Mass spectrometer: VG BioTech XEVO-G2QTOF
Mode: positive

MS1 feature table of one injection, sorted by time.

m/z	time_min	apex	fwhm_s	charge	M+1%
503.331	11.19	5.7e2	2	-	-
665.264	11.19	4.2e2	2	1	44
207.159	11.19	3.3e2	3	-	-
653.264	11.19	4.1e2	1	1	47
723.468	11.19	3.5e2	3	-	-
1280.493	11.19	3.2e2	1	-	-
355.286	11.19	2.8e2	1	-	-
249.203	11.19	2.8e2	1	-	-
354.288	11.19	4.0e2	1	-	-
527.435	11.19	3.5e2	1	-	-
487.360	11.20	5.8e2	3	-	-
171.147	11.20	4.2e2	2	-	-
1240.511	11.20	3.9e2	1	-	-
571.454	11.20	3.0e2	1	-	-
115.089	11.20	3.0e2	1	-	-
1240.529	11.20	4.9e2	2	-	-
182.191	11.20	4.7e2	2	-	-
215.123	11.20	3.0e2	2	-	-
679.448	11.20	5.2e2	3	-	-
391.283	11.20	2.8e2	1	-	-
439.386	11.21	3.5e2	2	-	-
375.213	11.21	3.3e2	2	-	-
531.393	11.21	3.3e2	1	-	-
377.330	11.22	4.0e2	3	-	-
338.342	11.22	3.9e2	2	-	-
487.354	11.22	3.2e2	3	-	-
245.120	11.22	3.0e2	3	-	-
289.149	11.22	2.7e2	2	-	-
149.021	11.22	2.9e2	1	-	-
623.284	11.22	3.5e2	2	-	-
236.167	11.22	2.8e2	1	-	-
658.507	11.23	4.1e2	2	1	39
158.096	11.23	3.8e2	2	-	-
482.399	11.23	5.9e2	3	-	-
723.475	11.23	3.1e2	2	-	-
375.216	11.25	5.4e2	2	-	-
102.128	11.25	3.7e2	3	-	-
333.301	11.25	3.1e2	3	-	-
187.127	11.25	3.1e2	3	-	-
115.090	11.25	2.8e2	2	-	-
